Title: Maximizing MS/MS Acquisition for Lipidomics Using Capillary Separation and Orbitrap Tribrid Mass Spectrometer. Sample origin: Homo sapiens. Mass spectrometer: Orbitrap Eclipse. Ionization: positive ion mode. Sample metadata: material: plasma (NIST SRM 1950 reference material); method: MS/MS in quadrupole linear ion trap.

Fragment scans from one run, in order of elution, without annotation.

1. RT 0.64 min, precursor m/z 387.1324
1) 72.9810	27
2) 91.1251	26
3) 148.9871	23
4) 166.9960	29
5) 221.0740	17
6) 223.0560	33
7) 224.9850	57
8) 226.0101	19
9) 227.0211	100
10) 228.9471	19
11) 239.0450	29
12) 240.0410	14
13) 241.0510	24
14) 301.0330	33

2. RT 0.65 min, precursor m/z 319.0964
1) 68.9371	8
2) 74.9340	18
3) 83.0680	11
4) 99.0390	100
5) 108.9931	9
6) 112.9981	14
7) 120.9901	33
8) 144.9781	13
9) 149.0761	14
10) 160.9621	13
11) 196.9541	8
12) 208.8761	9
13) 219.1371	13
14) 301.3270	10

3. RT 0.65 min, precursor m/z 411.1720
1) 64.9130	21
2) 95.0250	20
3) 101.0720	35
4) 138.8161	21
5) 229.0210	29
6) 231.0280	70
7) 271.8241	33
8) 272.9960	31
9) 327.0380	100
10) 350.8730	25
11) 369.1480	71
12) 369.9321	20
13) 375.1410	39
14) 393.2390	37

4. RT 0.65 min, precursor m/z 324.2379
1) 56.9180	34
2) 58.9700	100
3) 70.9680	17
4) 84.9551	24
5) 86.9220	31
6) 95.0610	17
7) 96.9970	17
8) 100.9690	50
9) 102.9460	21
10) 114.9470	85
11) 173.1761	38
12) 175.2010	24
13) 240.0060	18
14) 289.0610	24

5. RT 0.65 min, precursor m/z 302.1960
1) 56.9770	74
2) 83.0831	46
3) 98.9880	100
4) 100.0251	72
5) 106.9821	36
6) 135.0071	33
7) 137.1720	40
8) 145.0531	33
9) 147.1931	58
10) 161.0990	36
11) 173.0700	41
12) 213.0791	50
13) 256.9970	47
14) 285.2541	75

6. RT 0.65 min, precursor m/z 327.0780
1) 99.0130	100
2) 174.9670	5
3) 222.0690	8
4) 240.1821	11

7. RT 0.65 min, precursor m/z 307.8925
1) 56.9120	44
2) 58.9900	20
3) 68.8931	21
4) 88.0780	21
5) 90.9561	45
6) 101.0970	100
7) 109.1151	23
8) 115.1390	23
9) 120.9550	65
10) 121.9710	56
11) 161.1390	23
12) 248.9860	27
13) 261.9570	45
14) 290.1600	30

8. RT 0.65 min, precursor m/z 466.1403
1) 74.9140	16
2) 134.8941	26
3) 223.1900	27
4) 226.0890	13
5) 238.0701	14
6) 325.2680	12
7) 341.2870	14
8) 343.1031	12
9) 360.7870	35
10) 363.0400	100
11) 385.6570	15
12) 430.9831	15
13) 433.4450	34
14) 447.9280	17

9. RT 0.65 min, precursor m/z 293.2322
1) 56.9081	16
2) 58.9170	13
3) 80.9490	4
4) 101.1151	100
5) 108.9970	6
6) 121.1150	6
7) 123.0500	11
8) 147.0241	8
9) 149.0490	13
10) 177.1310	5
11) 181.1600	6
12) 209.0871	6
13) 237.1441	4
14) 275.1901	10

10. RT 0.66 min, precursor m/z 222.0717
1) 72.9861	92
2) 73.9670	54
3) 75.0121	5
4) 86.9940	8
5) 91.0580	100
6) 92.0680	62
7) 95.0970	4
8) 95.9681	7
9) 121.0050	5
10) 140.0421	6
11) 166.0580	6
12) 180.0440	5
13) 202.1241	7
14) 204.0760	97

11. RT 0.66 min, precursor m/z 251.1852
1) 57.0161	45
2) 58.9610	100
3) 59.9900	44
4) 99.0270	20
5) 101.0600	34
6) 148.0910	15
7) 148.9270	18
8) 149.8950	37
9) 153.9761	19
10) 196.0960	47
11) 208.1531	21
12) 229.0220	32
13) 233.9550	15
14) 235.1790	66

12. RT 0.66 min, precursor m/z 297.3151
1) 57.0030	23
2) 68.9790	14
3) 73.0270	25
4) 81.0380	37
5) 85.0810	10
6) 93.0700	11
7) 95.1140	10
8) 97.0530	11
9) 111.1101	12
10) 224.9530	53
11) 226.0470	13
12) 226.9901	100
13) 228.9550	19
14) 281.0120	14

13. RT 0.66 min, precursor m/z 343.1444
1) 72.9470	40
2) 91.0710	37
3) 93.0100	10
4) 99.0400	13
5) 100.0560	7
6) 105.0040	29
7) 115.1281	10
8) 123.0731	10
9) 163.0610	68
10) 202.0531	37
11) 220.0470	100
12) 283.1870	7
13) 284.8990	9
14) 326.9561	9

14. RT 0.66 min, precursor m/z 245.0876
1) 55.0061	40
2) 83.0260	24
3) 84.0860	23
4) 99.0380	55
5) 113.9921	17
6) 140.0540	24
7) 145.0410	51
8) 160.9211	67
9) 163.0200	100
10) 178.7811	18
11) 203.9680	77
12) 217.0341	51
13) 219.0320	28
14) 221.9211	72

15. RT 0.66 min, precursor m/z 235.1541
1) 56.9571	88
2) 81.0270	5
3) 94.9690	7
4) 100.9840	4
5) 109.0080	6
6) 118.9741	5
7) 123.0630	11
8) 147.1310	4
9) 179.0571	100
10) 217.0790	7

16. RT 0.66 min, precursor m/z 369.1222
1) 71.0820	22
2) 72.9780	70
3) 91.0141	59
4) 101.1000	46
5) 111.0131	71
6) 112.0070	23
7) 128.9471	70
8) 130.0370	45
9) 146.9850	40
10) 149.0141	22
11) 285.9750	100
12) 301.7970	19
13) 302.1510	20
14) 356.1130	50

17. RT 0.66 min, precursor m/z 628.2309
1) 148.9861	39
2) 167.0760	50
3) 220.9920	38
4) 225.0510	42
5) 227.1030	80
6) 238.9970	100
7) 240.1171	47
8) 241.1010	40
9) 243.0290	45
10) 297.1790	47
11) 355.0770	54
12) 356.9810	41
13) 370.9221	36
14) 371.2550	53

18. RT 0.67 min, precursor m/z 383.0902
1) 56.9300	21
2) 87.0250	9
3) 120.9550	13
4) 123.0870	9
5) 126.0571	31
6) 127.0211	10
7) 164.8341	21
8) 175.2211	9
9) 216.2350	11
10) 241.9620	100
11) 260.1060	10
12) 327.1381	20
13) 365.0330	10
14) 381.0630	12

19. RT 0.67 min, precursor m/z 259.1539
1) 81.0440	38
2) 83.0791	24
3) 101.0700	39
4) 110.9130	48
5) 128.9710	52
6) 135.0491	30
7) 149.0871	33
8) 158.9760	55
9) 174.9060	36
10) 212.7780	36
11) 213.2370	41
12) 215.0320	100
13) 217.0400	29
14) 231.0270	25

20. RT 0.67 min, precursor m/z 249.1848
1) 59.0220	39
2) 78.8850	32
3) 81.0090	46
4) 98.9710	43
5) 100.9370	34
6) 105.0030	35
7) 110.1131	23
8) 161.1081	33
9) 162.1040	38
10) 193.9550	32
11) 204.0181	20
12) 226.8691	31
13) 231.7740	18
14) 232.1590	100

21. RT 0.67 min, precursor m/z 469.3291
1) 111.0320	52
2) 114.0340	65
3) 143.1790	94
4) 218.9110	73
5) 225.1780	54
6) 329.1770	48
7) 330.2220	64
8) 332.0510	54
9) 337.1760	64
10) 354.2111	70
11) 387.9170	45
12) 407.2550	59
13) 409.0660	100
14) 451.3291	70

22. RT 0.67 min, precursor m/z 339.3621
1) 57.0101	100
2) 69.0210	31
3) 71.0021	57
4) 81.0920	27
5) 83.0210	44
6) 85.0190	39
7) 95.0220	29
8) 97.0230	54
9) 101.1051	23
10) 111.0920	54
11) 123.0550	19
12) 125.0050	27
13) 247.0061	28
14) 321.2300	26

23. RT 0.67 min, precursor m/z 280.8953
1) 56.9900	10
2) 64.9801	12
3) 67.0240	11
4) 73.0011	52
5) 91.0820	38
6) 95.0541	17
7) 109.0050	13
8) 125.0390	10
9) 148.9851	13
10) 150.0460	11
11) 151.0420	19
12) 225.0620	12
13) 264.9311	52
14) 266.9700	100

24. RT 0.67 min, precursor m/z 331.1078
1) 54.9160	9
2) 57.0360	5
3) 72.9820	7
4) 91.0720	12
5) 98.9881	100
6) 107.9680	29
7) 117.1020	5
8) 174.9921	6
9) 176.9910	6
10) 203.0690	5
11) 229.1861	7
12) 259.1610	5
13) 271.0310	14
14) 313.1920	6

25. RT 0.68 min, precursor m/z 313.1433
1) 56.9351	37
2) 70.9581	25
3) 81.0350	39
4) 91.0240	94
5) 92.0411	62
6) 93.0760	26
7) 97.0660	22
8) 121.0881	52
9) 139.0831	70
10) 148.9491	79
11) 150.9990	28
12) 185.0320	29
13) 203.1330	100
14) 225.9590	30

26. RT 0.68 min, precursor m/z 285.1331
1) 56.9351	77
2) 82.9990	36
3) 84.9821	40
4) 95.0270	37
5) 98.9881	81
6) 133.0840	29
7) 141.9740	31
8) 144.0501	37
9) 159.8961	67
10) 160.9930	35
11) 197.0510	34
12) 215.9440	45
13) 268.9050	100
14) 271.1360	34

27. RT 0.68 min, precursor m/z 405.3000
1) 71.0920	58
2) 148.9741	48
3) 169.1660	26
4) 223.1050	33
5) 224.2050	34
6) 224.9410	27
7) 226.0380	50
8) 227.0960	40
9) 228.0800	100
10) 241.1130	50
11) 242.1261	26
12) 296.1511	28
13) 298.1381	73
14) 302.1420	35

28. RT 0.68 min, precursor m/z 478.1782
1) 149.0511	55
2) 166.9140	55
3) 221.1010	63
4) 223.0350	55
5) 225.0980	55
6) 227.0210	68
7) 239.0741	74
8) 240.1220	38
9) 241.0280	67
10) 295.1761	38
11) 297.0041	87
12) 299.0570	65
13) 301.0261	85
14) 371.1390	100

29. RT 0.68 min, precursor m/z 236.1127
1) 55.9450	7
2) 57.0080	25
3) 58.0181	7
4) 58.9950	4
5) 77.0720	12
6) 94.9940	48
7) 104.0180	7
8) 105.0830	7
9) 140.9440	61
10) 178.9890	4
11) 180.1170	21
12) 218.9980	100

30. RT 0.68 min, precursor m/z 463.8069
1) 73.0520	19
2) 74.9840	11
3) 90.9730	19
4) 166.9980	10
5) 226.9320	9
6) 342.9871	15
7) 358.8761	14
8) 359.3720	8
9) 360.0330	23
10) 360.9791	100
11) 361.3181	10
12) 407.7890	10
13) 431.1120	56
14) 447.0351	10

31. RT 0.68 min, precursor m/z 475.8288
1) 72.9690	16
2) 91.0890	8
3) 148.9850	49
4) 166.9450	42
5) 221.0910	90
6) 224.9901	73
7) 227.0290	12
8) 239.1310	100
9) 281.0261	20
10) 295.1081	71
11) 298.9850	73
12) 313.1290	5
13) 355.1080	9
14) 369.0830	74

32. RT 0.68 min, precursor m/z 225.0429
1) 54.8921	100
2) 73.0011	22
3) 83.0180	46
4) 209.1030	7

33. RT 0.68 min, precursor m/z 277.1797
1) 55.0110	9
2) 57.0740	25
3) 60.0080	100
4) 99.0990	14
5) 133.9821	7
6) 142.0910	7
7) 149.0770	9
8) 157.8670	8
9) 159.8521	14
10) 172.0220	9
11) 176.1630	8
12) 217.8530	9
13) 236.1500	14
14) 260.1411	9

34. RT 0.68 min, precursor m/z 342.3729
1) 54.9030	22
2) 56.9570	55
3) 71.0571	18
4) 72.9940	13
5) 81.0930	12
6) 83.0500	16
7) 98.9570	100
8) 100.0240	65
9) 142.0040	15
10) 184.9791	13
11) 198.7860	14
12) 241.0010	9
13) 288.8840	13
14) 324.1041	13

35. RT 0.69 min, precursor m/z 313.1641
1) 54.9121	41
2) 79.0400	5
3) 81.0731	41
4) 91.0520	100
5) 92.0240	60
6) 99.0640	9
7) 148.9750	40
8) 149.9900	30
9) 153.0030	4
10) 225.1120	94

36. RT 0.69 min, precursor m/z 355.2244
1) 56.9120	6
2) 72.9961	80
3) 91.0940	63
4) 267.1960	4
5) 268.9430	13
6) 284.9850	100

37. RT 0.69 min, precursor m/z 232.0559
1) 55.0020	41
2) 95.0950	20
3) 99.0720	100
4) 100.0691	26
5) 100.9840	25
6) 108.9970	32
7) 150.0370	32
8) 161.0581	25
9) 193.9620	25
10) 195.9220	23
11) 203.0031	27
12) 203.9811	90
13) 205.9771	32
14) 214.0210	23

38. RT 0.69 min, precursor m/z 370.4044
1) 56.9770	7
2) 91.0451	11
3) 149.0470	60
4) 149.9921	34
5) 166.9870	60
6) 168.0490	29
7) 280.9440	4
8) 281.9030	16
9) 298.9170	21
10) 300.1031	100
11) 328.0570	23

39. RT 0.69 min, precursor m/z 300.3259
1) 56.9880	100
2) 80.9300	23
3) 82.9311	41
4) 85.0040	30
5) 88.9550	36
6) 95.0760	26
7) 123.1391	24
8) 170.1251	20
9) 228.9821	23
10) 241.2491	19
11) 265.1640	34
12) 281.9370	68
13) 282.2640	53
14) 283.2171	34

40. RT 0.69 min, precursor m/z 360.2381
1) 72.9571	8
2) 87.9021	18
3) 99.0220	93
4) 100.0410	38
5) 101.0960	47
6) 105.0281	23
7) 115.0431	50
8) 142.0200	33
9) 163.0571	100
10) 164.1841	8
11) 223.0570	8
12) 271.0090	21
13) 289.0381	10
14) 307.2451	8

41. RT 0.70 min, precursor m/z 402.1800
1) 98.9950	100
2) 100.0171	26
3) 167.0450	15
4) 171.0950	18
5) 221.2240	17
6) 222.1110	31
7) 225.0550	53
8) 226.0370	59
9) 239.0550	37
10) 240.0120	37
11) 295.2120	14
12) 296.2010	50
13) 300.0310	18
14) 314.1530	15

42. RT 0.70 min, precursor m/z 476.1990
1) 149.0470	47
2) 167.9330	31
3) 169.0680	44
4) 222.1141	32
5) 224.1081	41
6) 225.0440	32
7) 225.9240	64
8) 226.9830	74
9) 240.1181	64
10) 241.0821	86
11) 298.0980	66
12) 299.9780	39
13) 301.0860	63
14) 372.2540	100

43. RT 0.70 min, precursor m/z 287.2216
1) 54.9730	34
2) 56.9771	17
3) 62.9300	13
4) 69.0260	38
5) 72.9120	13
6) 83.0000	12
7) 85.0980	12
8) 97.0370	13
9) 99.0020	100
10) 111.1360	63
11) 145.0710	13
12) 161.9030	23
13) 171.1130	21
14) 268.9700	16

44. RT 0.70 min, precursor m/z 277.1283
1) 56.9810	20
2) 81.0380	9
3) 133.0471	8
4) 137.0561	9
5) 157.0150	35
6) 159.0081	17
7) 165.0430	9
8) 170.9760	19
9) 173.1410	11
10) 177.1660	9
11) 183.1071	10
12) 189.1690	10
13) 221.1470	29
14) 235.0870	100

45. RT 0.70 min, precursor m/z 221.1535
1) 57.0640	5
2) 73.0441	19
3) 74.9900	6
4) 91.0970	21
5) 93.0291	9
6) 109.0600	4
7) 148.9760	100
8) 177.0551	8
9) 208.9821	5

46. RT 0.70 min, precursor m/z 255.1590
1) 56.9410	100
2) 69.0221	45
3) 82.9860	61
4) 95.0381	34
5) 97.1080	37
6) 99.0320	33
7) 109.0170	29
8) 110.9960	39
9) 114.0901	43
10) 121.1390	28
11) 135.1140	28
12) 141.9700	28
13) 149.1380	37
14) 211.0640	26

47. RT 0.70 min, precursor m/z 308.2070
1) 56.9520	35
2) 59.0550	54
3) 68.9620	13
4) 73.0231	13
5) 88.9430	14
6) 101.1011	100
7) 115.1051	20
8) 120.9420	36
9) 121.9410	18
10) 129.0630	16
11) 212.9240	18
12) 214.1761	25
13) 249.1161	17
14) 290.1811	23

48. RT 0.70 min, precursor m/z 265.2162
1) 56.9650	100
2) 59.0170	70
3) 83.0030	71
4) 95.0790	43
5) 109.1080	44
6) 122.9900	47
7) 149.0720	64
8) 177.0251	76
9) 191.1311	44
10) 205.0160	51
11) 209.0081	44
12) 223.2381	48
13) 229.1040	46
14) 247.1201	46

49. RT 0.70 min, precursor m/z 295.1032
1) 54.9050	16
2) 56.9551	23
3) 70.9720	13
4) 74.0030	15
5) 81.0430	13
6) 87.0610	20
7) 90.9970	16
8) 98.9530	50
9) 226.0770	50
10) 227.1000	58
11) 227.9840	100
12) 229.0151	15
13) 280.0740	14
14) 284.0070	40

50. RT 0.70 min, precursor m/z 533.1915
1) 149.0750	26
2) 150.0390	16
3) 167.0230	27
4) 221.0280	91
5) 222.1150	35
6) 224.9860	59
7) 226.0090	24
8) 238.9990	100
9) 240.0530	48
10) 281.1541	17
11) 295.1090	22
12) 296.0091	26
13) 299.1120	34
14) 299.9910	19

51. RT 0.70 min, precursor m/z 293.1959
1) 56.9850	50
2) 59.0040	27
3) 101.0020	95
4) 102.0310	32
5) 157.0020	100
6) 161.0471	76
7) 164.0761	23
8) 171.1500	90
9) 203.0711	24
10) 221.2150	22
11) 221.9740	25
12) 234.0090	23
13) 237.7550	31
14) 246.1791	22

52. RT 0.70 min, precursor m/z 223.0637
1) 54.9651	100
2) 56.9211	7
3) 69.0100	10
4) 79.0000	12
5) 81.0250	38
6) 95.0260	9
7) 97.1080	5
8) 105.1031	73
9) 108.9951	5
10) 146.9910	9
11) 165.0480	5
12) 197.0780	5
13) 209.0900	5

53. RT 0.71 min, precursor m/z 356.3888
1) 56.9380	45
2) 72.9130	81
3) 91.0561	71
4) 91.9790	16
5) 109.0400	17
6) 123.0951	13
7) 161.0430	24
8) 218.8441	14
9) 249.0671	32
10) 284.9700	16
11) 285.3360	16
12) 286.0220	100
13) 296.0271	10
14) 338.1611	17

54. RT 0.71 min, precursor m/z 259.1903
1) 54.9430	42
2) 68.8941	12
3) 94.9720	24
4) 101.0730	12
5) 110.8560	10
6) 113.0701	100
7) 124.0090	8
8) 126.9310	9
9) 140.9040	14
10) 149.8900	9
11) 161.0461	15
12) 179.0561	20
13) 183.1280	10
14) 214.0460	9

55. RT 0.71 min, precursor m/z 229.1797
1) 56.9581	6
2) 66.9860	9
3) 69.0680	37
4) 83.1020	12
5) 88.0341	12
6) 93.0660	6
7) 100.0601	100
8) 100.9660	6
9) 105.0200	7
10) 107.9960	61
11) 108.9380	12
12) 114.1440	15
13) 115.1571	21
14) 150.9830	16

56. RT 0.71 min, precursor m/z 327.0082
1) 73.0280	7
2) 90.9541	6
3) 98.9150	24
4) 111.0391	5
5) 153.1490	7
6) 175.9260	6
7) 196.0661	4
8) 221.1270	73
9) 225.1230	34
10) 227.0300	4
11) 233.1120	5
12) 234.2340	5
13) 239.0320	100
14) 292.2450	6

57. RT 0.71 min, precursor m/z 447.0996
1) 56.9660	10
2) 71.0480	13
3) 73.0300	13
4) 85.0490	14
5) 91.0551	15
6) 99.0550	12
7) 100.0280	6
8) 148.9350	100
9) 167.0381	20
10) 224.9850	4
11) 343.0510	13
12) 359.0070	12
13) 359.9360	5
14) 361.0540	52

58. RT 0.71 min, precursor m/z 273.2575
1) 56.9370	26
2) 59.0201	18
3) 68.8850	23
4) 94.9741	29
5) 97.0350	19
6) 122.9990	19
7) 148.9650	19
8) 169.0411	21
9) 175.1180	40
10) 197.0561	30
11) 199.2340	25
12) 215.0571	26
13) 231.0601	26
14) 255.2480	100

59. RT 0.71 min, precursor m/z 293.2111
1) 56.9690	11
2) 58.9580	8
3) 68.9020	5
4) 70.9171	6
5) 101.0780	100
6) 109.0020	5
7) 123.1000	7
8) 134.9791	7
9) 148.9230	14
10) 193.0911	4
11) 194.9721	6
12) 215.0670	5
13) 257.2690	6
14) 275.1421	9

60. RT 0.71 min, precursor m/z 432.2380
1) 73.0070	50
2) 89.1250	29
3) 98.9390	57
4) 135.0721	100
5) 149.1450	29
6) 202.1601	56
7) 271.1131	26
8) 281.0800	22
9) 295.8931	33
10) 337.9160	22
11) 346.1870	30
12) 362.0451	36
13) 413.8011	54
14) 414.3080	34
